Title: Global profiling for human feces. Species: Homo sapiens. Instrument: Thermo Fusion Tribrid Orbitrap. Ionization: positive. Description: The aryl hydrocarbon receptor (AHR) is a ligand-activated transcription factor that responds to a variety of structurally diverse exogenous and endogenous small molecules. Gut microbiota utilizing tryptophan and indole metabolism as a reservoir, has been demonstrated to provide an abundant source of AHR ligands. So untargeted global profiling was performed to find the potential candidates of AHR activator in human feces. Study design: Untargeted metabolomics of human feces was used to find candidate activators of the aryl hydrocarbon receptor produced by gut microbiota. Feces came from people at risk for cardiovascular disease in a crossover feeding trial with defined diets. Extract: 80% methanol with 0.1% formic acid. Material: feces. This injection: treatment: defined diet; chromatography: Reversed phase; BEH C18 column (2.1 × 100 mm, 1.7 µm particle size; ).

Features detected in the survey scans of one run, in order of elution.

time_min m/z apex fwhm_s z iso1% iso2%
2.46 330.166 3.7e5 16 - - -
2.46 287.124 3.7e5 6 - - -
2.46 319.187 3.4e5 4 - - -
2.46 301.140 3.3e5 11 - - -
2.46 199.144 3.2e5 6 - - -
2.46 296.149 2.3e5 36 - - -
2.46 340.151 1.8e5 8 - - -
2.46 308.149 1.6e5 20 - - -
2.46 258.097 1.5e5 31 - - -
2.46 240.134 1.5e5 15 - - -
2.46 191.082 1.5e5 13 - - -
2.46 251.103 1.4e5 6 - - -
2.46 191.070 1.4e5 10 - - -
2.46 339.155 1.3e5 9 - - -
2.48 125.071 8.9e5 11 - - -
2.48 183.065 7.8e5 7 - - -
2.48 268.118 7.7e5 8 - - -
2.48 226.119 5.4e5 6 - - -
2.48 304.118 2.5e5 7 - - -
2.48 195.149 2.3e5 7 - - -
2.48 211.131 2.0e5 5 - - -
2.49 160.097 1.6e6 7 - - -
2.49 224.103 1.1e6 6 - - -
2.49 230.048 7.5e5 5 - - -
2.49 278.106 3.4e5 5 - - -
2.49 239.092 2.8e5 14 - - -
2.49 326.160 2.0e5 31 - - -
2.49 302.124 1.5e5 6 - - -
2.49 336.144 1.3e5 20 - - -
2.51 213.124 2.1e6 6 1 9 -
2.51 219.134 1.9e6 6 1 11 -
2.51 240.123 1.3e6 6 - - -
2.51 223.144 1.1e6 9 - - -
2.51 187.144 1.0e6 8 2 15 -
2.51 209.092 4.8e5 7 - - -
2.51 295.129 4.7e5 6 - - -
2.51 190.144 4.6e5 10 - - -
2.51 307.093 4.4e5 5 - - -
2.51 236.092 3.8e5 28 - - -
2.51 260.197 3.3e5 6 - - -
2.51 301.176 2.9e5 6 - - -
2.51 221.092 2.4e5 23 - - -
2.51 371.193 2.3e5 6 - - -
2.51 250.144 1.7e5 20 - - -
2.51 372.177 1.7e5 10 - - -
2.51 314.160 1.5e5 7 - - -
2.51 162.091 1.2e5 16 - - -
2.51 161.060 1.1e5 21 - - -
2.53 172.097 2.0e6 7 - - -
2.53 150.055 1.3e6 7 - - -
2.53 143.070 1.3e6 33 - - -
2.53 190.108 9.2e5 8 - - -
2.53 176.071 8.7e5 6 - - -
2.53 238.144 4.6e5 8 - - -
2.53 319.136 4.2e5 17 - - -
2.53 261.133 3.3e5 9 - - -
2.53 204.160 3.1e5 5 - - -
2.53 185.103 2.8e5 16 - - -
2.53 243.123 2.6e5 15 - - -
2.53 286.176 2.3e5 21 - - -
2.53 260.149 1.1e5 11 - - -
2.55 211.108 1.9e6 6 - - -
2.55 190.050 1.2e6 6 - - -
2.55 246.145 1.1e6 6 - - -
2.55 289.176 9.2e5 6 - - -
2.55 260.161 8.8e5 6 - - -
2.55 271.081 7.5e5 8 - - -
2.55 313.140 6.0e5 9 - - -
2.55 213.098 4.9e5 17 - - -
2.55 242.150 4.8e5 6 - - -
2.57 181.072 1.6e6 9 - - -
2.57 227.103 1.3e6 10 1 13 -
2.57 174.149 1.2e6 6 - - -
2.57 138.055 7.2e5 11 - - -
2.57 246.134 5.8e5 7 - - -
2.57 257.161 5.5e5 7 - - -
2.57 234.080 4.5e5 5 - - -
2.57 214.119 3.9e5 7 - - -
2.57 357.177 3.5e5 7 - - -
2.57 219.113 2.3e5 16 - - -
2.57 309.181 2.0e5 6 - - -
2.57 334.150 1.9e5 6 - - -
2.57 231.098 1.5e5 6 - - -
2.57 424.164 1.5e5 9 - - -
2.57 100.040 1.1e5 11 - - -
2.57 338.124 1.0e5 11 - - -
2.57 143.082 1.0e5 9 - - -
2.59 279.134 1.3e6 12 1 15 -
2.59 291.170 9.5e5 5 - - -
2.59 232.154 6.3e5 11 - - -
2.59 206.045 4.0e5 9 - - -
2.59 216.087 2.5e5 9 - - -
2.59 243.170 1.3e5 12 - - -
2.61 242.114 1.0e6 8 - - -
2.61 201.147 5.9e5 9 - - -
2.61 343.162 5.4e5 5 - - -
2.61 157.134 3.3e5 8 - - -
2.61 241.155 3.0e5 8 - - -
2.61 288.203 2.7e5 7 - - -
2.61 318.166 1.9e5 6 - - -
2.61 288.144 1.7e5 7 - - -
2.61 296.124 1.5e5 5 - - -
2.63 208.133 1.7e6 6 1 11 -
2.63 235.144 5.3e5 7 - - -
2.63 235.108 3.8e5 8 - - -
2.63 349.151 2.2e5 6 - - -
2.63 182.045 2.1e5 5 - - -
2.63 175.119 1.9e5 5 - - -
2.63 319.129 1.1e5 10 - - -
2.63 111.969 1.1e5 21 - - -
2.65 218.081 1.9e6 5 - - -
2.65 225.123 1.2e6 7 - - -
2.65 300.156 8.7e5 10 - - -
2.65 355.187 6.7e5 6 - - -
2.65 234.134 6.0e5 6 - - -
2.65 261.098 4.5e5 4 - - -
2.65 226.071 3.4e5 8 - - -
2.65 151.039 1.5e5 25 - - -
2.65 200.139 1.4e5 7 - - -
2.65 293.113 1.3e5 23 - - -
2.65 178.050 1.2e5 6 - - -
2.65 133.105 1.1e5 10 - - -
2.65 184.061 9.6e4 6 - - -
2.67 281.150 9.8e5 8 - - -
2.67 123.044 7.8e5 11 - - -
2.67 255.134 6.1e5 8 - - -
2.67 290.139 5.3e5 7 - - -
2.67 218.102 4.2e5 6 - - -
2.67 206.081 3.9e5 10 - - -
2.67 273.087 3.7e5 5 - - -
2.67 217.071 3.4e5 8 - - -
2.67 264.123 3.0e5 30 - - -
2.67 169.050 2.7e5 32 - - -
2.67 262.129 1.7e5 27 - - -
2.67 305.150 1.5e5 25 - - -
2.67 297.156 1.4e5 13 - - -
2.67 291.134 1.4e5 9 - - -
2.67 183.102 1.1e5 17 - - -
2.69 327.155 8.2e5 7 - - -
2.69 273.108 6.5e5 6 - - -
2.69 313.176 5.5e5 7 - - -
2.69 284.197 5.0e5 5 - - -
2.69 206.118 4.5e5 17 - - -
2.69 251.139 3.9e5 8 - - -
2.69 124.059 1.2e5 104 - - -
2.69 181.134 1.1e5 8 - - -
2.71 219.134 1.6e6 6 - - -
2.71 243.134 1.2e6 10 1 14 -
2.71 189.124 1.2e6 7 - - -
2.71 283.165 9.5e5 6 - - -
2.71 184.097 9.3e5 8 - - -
2.71 263.139 7.3e5 7 - - -
2.71 143.118 6.5e5 7 - - -
2.71 215.103 5.4e5 8 - - -
2.71 197.092 5.4e5 7 - - -
2.71 215.049 4.3e5 5 - - -
2.71 261.145 3.8e5 8 - - -
2.71 247.129 2.5e5 6 - - -
2.71 263.103 2.5e5 17 - - -
2.71 285.156 2.4e5 14 - - -
2.71 299.124 1.9e5 7 - - -
2.71 223.060 1.9e5 8 - - -
2.71 244.166 1.6e5 13 - - -
2.71 169.061 1.4e5 5 - - -
2.73 187.144 1.1e6 7 - - -
2.73 259.165 1.1e6 5 - - -
2.73 216.102 1.1e6 6 - - -
2.73 342.166 8.0e5 6 - - -
2.73 253.118 6.9e5 11 - - -
2.73 297.145 6.2e5 7 - - -
2.73 375.188 6.0e5 5 - - -
2.73 304.139 4.2e5 8 - - -
2.73 241.071 3.7e5 6 - - -
2.73 254.114 3.7e5 7 - - -
2.73 131.071 3.4e5 11 - - -
2.73 285.108 2.9e5 5 - - -
2.73 188.071 2.1e5 7 - - -
2.73 173.092 1.5e5 7 - - -
2.73 141.103 1.1e5 5 - - -
2.73 199.060 9.7e4 10 - - -
2.75 217.105 1.1e6 5 - - -
2.75 270.145 1.0e6 6 - - -
2.75 152.107 3.2e5 10 - - -
2.75 260.197 3.1e5 5 - - -
2.75 223.108 2.7e5 7 - - -
2.75 160.076 1.4e5 15 - - -
2.75 149.071 1.2e5 12 - - -
2.77 226.119 5.6e5 6 - - -
2.77 109.065 4.0e5 186 - - -
2.77 242.150 3.9e5 7 - - -
2.77 346.150 3.4e5 6 - - -
2.77 166.050 3.3e5 10 - - -
2.77 247.108 2.6e5 7 - - -
2.77 171.065 2.4e5 21 - - -
2.77 257.113 1.2e5 10 - - -
2.77 260.150 1.1e5 8 - - -
2.77 163.039 1.1e5 6 - - -
2.79 162.055 1.5e6 7 - - -
2.79 208.061 1.2e6 7 - - -
2.79 373.172 4.0e5 5 - - -
2.79 421.218 3.7e5 6 - - -
2.79 222.080 3.3e5 5 - - -
2.79 300.087 2.7e5 6 - - -
2.79 254.150 2.4e5 20 - - -
2.79 403.208 2.4e5 7 - - -
2.79 237.160 1.7e5 11 - - -
2.81 272.161 8.8e5 6 - - -
2.81 299.172 7.1e5 6 - - -
2.81 315.192 6.8e5 6 - - -
2.81 190.050 3.2e5 7 - - -
2.81 292.139 2.9e5 6 - - -
2.81 242.102 2.3e5 67 - - -
2.81 255.170 2.0e5 10 - - -
2.81 290.171 1.8e5 5 - - -
2.81 195.077 1.6e5 13 - - -
2.81 260.128 1.4e5 25 - - -
2.81 337.176 1.3e5 15 - - -
2.81 251.103 1.1e5 17 - - -
2.83 227.103 1.7e6 9 1 12 -
2.83 244.118 8.6e5 7 - - -
2.83 260.161 8.0e5 11 - - -
2.83 287.070 2.4e5 5 - - -
2.83 360.213 1.7e5 5 - - -
2.83 282.145 1.6e5 21 - - -
2.83 135.044 1.3e5 150 - - -
2.83 309.181 1.2e5 8 - - -
2.85 312.144 2.0e6 6 1 16 -
2.85 306.170 1.1e6 6 - - -
2.85 157.085 6.4e5 12 - - -
2.85 244.658 5.5e5 6 - - -
2.85 224.128 5.4e5 7 - - -
2.85 238.119 4.3e5 6 - - -
2.85 267.171 4.2e5 11 - - -
2.85 345.177 2.9e5 6 - - -
2.85 262.144 2.3e5 28 - - -
2.85 272.124 1.7e5 5 - - -
2.85 321.145 1.3e5 22 - - -
2.85 250.144 1.2e5 19 - - -
2.85 220.133 1.1e5 10 - - -
2.85 308.113 1.1e5 14 - - -
2.87 295.165 1.4e6 9 1 18 -
2.87 197.067 1.3e6 4 - - -
2.87 183.077 8.6e5 27 - - -
2.87 253.155 3.4e5 10 - - -
2.87 286.140 3.0e5 18 - - -
2.87 201.087 2.6e5 9 - - -
2.87 317.182 2.5e5 9 - - -
2.87 288.123 2.4e5 15 - - -
2.87 315.166 1.9e5 14 - - -
2.87 310.140 1.5e5 15 - - -
2.87 325.140 1.1e5 11 - - -
2.89 175.123 1.9e6 5 - - -
2.89 238.071 1.7e6 9 1 13 -
2.89 220.118 1.3e6 6 - - -
2.89 300.156 1.1e6 9 - - -
2.89 255.134 1.0e6 6 - - -
2.89 256.129 9.2e5 6 - - -
2.89 197.129 9.1e5 9 - - -
2.89 201.147 7.8e5 5 - - -
2.89 148.112 7.0e5 8 - - -
2.89 341.182 6.9e5 5 - - -
2.89 216.123 6.9e5 8 - - -
2.89 385.197 6.5e5 5 - - -
2.89 207.113 4.5e5 8 - - -
2.89 290.139 3.8e5 8 - - -
2.89 219.113 3.6e5 8 - - -
2.89 112.112 3.2e5 6 - - -
2.89 310.129 2.3e5 64 - - -
2.89 255.087 2.2e5 41 - - -
2.89 176.107 2.1e5 16 - - -
2.89 264.087 2.0e5 25 - - -
2.89 248.092 1.9e5 8 - - -
2.89 165.139 1.6e5 5 - - -
2.89 361.197 1.6e5 5 - - -
2.89 314.160 1.5e5 10 - - -
2.89 322.129 1.3e5 69 - - -
2.89 314.123 1.1e5 16 - - -
2.89 282.097 1.1e5 8 - - -
2.89 143.082 1.0e5 12 - - -
2.91 189.123 1.4e6 6 - - -
2.91 288.101 1.0e6 5 - - -
2.91 184.133 9.6e5 8 - - -
2.91 186.113 8.2e5 9 - - -
2.91 293.161 6.7e5 5 - - -
2.91 375.188 6.2e5 6 - - -
2.91 325.176 4.5e5 9 - - -
2.91 204.123 3.9e5 13 - - -
2.91 274.176 3.2e5 5 - - -
2.91 171.113 2.4e5 8 - - -
2.91 262.108 2.2e5 46 - - -
2.91 345.075 1.9e5 5 - - -
2.91 332.182 1.6e5 11 - - -
2.91 178.050 1.5e5 10 - - -
2.91 314.171 1.4e5 5 - - -
2.91 133.105 1.2e5 15 - - -
2.94 345.131 1.3e6 5 - - -
2.94 267.134 1.1e6 10 1 12 -
2.94 347.124 3.3e5 6 - - -
2.94 342.203 3.1e5 5 - - -
2.94 139.087 3.0e5 39 - - -
2.94 181.086 2.8e5 87 - - -
2.94 148.039 2.4e5 7 - - -
2.94 258.080 2.2e5 5 - - -
2.94 216.087 1.2e5 24 - - -
2.96 371.193 1.7e6 7 1 20 -
2.96 243.134 1.3e6 7 - - -
2.96 170.081 1.2e6 10 - - -
2.96 230.139 1.1e6 6 - - -
2.96 327.192 5.2e5 6 - - -
2.96 233.129 4.0e5 5 - - -
2.96 279.138 3.8e5 6 - - -
2.96 285.156 3.3e5 10 - - -
2.96 289.118 2.4e5 10 - - -
2.96 337.139 2.2e5 54 - - -
2.96 304.187 2.0e5 15 - - -
2.96 278.124 1.9e5 6 - - -
2.96 296.124 1.7e5 11 - - -
2.96 298.176 1.6e5 6 - - -
2.96 351.155 1.4e5 17 - - -
2.96 232.133 1.4e5 22 - - -
2.96 255.098 1.4e5 37 - - -
2.96 353.171 1.4e5 59 - - -
2.96 298.165 1.2e5 11 - - -
2.98 83.049 2.0e6 10 - - -
2.98 111.044 2.0e6 11 - - -
2.98 85.065 1.3e6 10 - - -
2.98 232.154 9.1e5 12 - - -
2.98 261.145 4.5e5 7 - - -
2.98 274.129 4.4e5 12 - - -
2.98 409.225 3.9e5 5 - - -
2.98 242.011 2.6e5 6 - - -
2.98 345.145 2.0e5 7 - - -
2.98 242.150 1.9e5 6 - - -
2.98 271.165 1.5e5 10 - - -
3.00 307.165 1.8e6 6 1 14 -
3.00 212.092 6.1e5 40 - - -
3.00 280.118 5.4e5 16 - - -
3.00 329.182 4.4e5 7 - - -
3.00 234.113 2.8e5 12 - - -
3.00 157.086 2.7e5 12 - - -
3.00 292.154 2.4e5 9 - - -
3.00 245.102 1.1e5 15 - - -
3.02 182.081 1.7e6 7 - - -
3.02 183.065 1.2e6 7 - - -
3.02 185.129 9.0e5 7 - - -
3.02 341.171 8.2e5 8 - - -
3.02 218.102 7.9e5 9 - - -
3.02 301.176 5.5e5 6 - - -
3.02 297.090 4.6e5 5 - - -
3.02 209.092 4.2e5 7 - - -
3.02 299.171 3.5e5 6 - - -
3.02 243.170 2.8e5 7 - - -
3.02 290.171 2.0e5 20 - - -
3.02 340.150 1.9e5 6 - - -
3.02 240.134 1.9e5 16 - - -
3.02 247.108 1.7e5 6 - - -
3.02 218.118 1.5e5 21 - - -
3.02 345.166 1.3e5 9 - - -
3.02 317.182 1.2e5 12 - - -
3.02 229.107 1.1e5 8 - - -
3.03 264.109 1.7e6 5 - - -
3.03 202.107 6.6e5 9 - - -
3.03 204.136 5.7e5 3 - - -
3.03 313.176 5.5e5 7 - - -
3.03 130.050 5.4e5 9 - - -
3.03 302.139 3.9e5 7 - - -
3.03 160.133 3.5e5 9 - - -
3.03 245.092 2.2e5 6 - - -
3.03 309.145 2.1e5 30 - - -
3.03 117.091 2.0e5 8 - - -
3.03 246.113 1.9e5 41 - - -
3.03 223.108 1.8e5 8 - - -
3.03 379.186 1.6e5 7 - - -
3.03 245.150 1.4e5 11 - - -
3.03 294.181 1.2e5 5 - - -
3.03 192.138 1.1e5 5 - - -
3.03 339.191 1.1e5 13 - - -
3.03 352.139 1.0e5 26 - - -
3.03 100.112 9.8e4 6 - - -
3.05 157.084 1.3e6 7 - - -
3.05 212.103 1.2e6 6 - - -
3.05 194.118 7.9e5 7 - - -
3.05 343.186 5.5e5 7 - - -
3.05 179.070 4.0e5 8 - - -
3.05 179.082 1.7e5 25 - - -
3.05 227.126 1.1e5 9 - - -
3.07 421.218 8.0e5 5 - - -
3.07 419.202 4.1e5 4 - - -
3.07 280.154 2.8e5 9 - - -
3.07 268.154 1.9e5 8 - - -
3.07 135.102 1.8e5 7 - - -
3.07 96.033 1.6e5 5 - - -
3.07 284.197 1.4e5 12 - - -
3.07 221.129 1.0e5 8 - - -
3.09 389.203 6.6e5 7 - - -
3.09 279.170 2.1e5 7 - - -
3.09 159.065 1.3e5 9 - - -
3.09 232.097 1.1e5 11 - - -
3.09 453.246 9.7e4 11 - - -
3.11 192.066 9.4e5 7 - - -
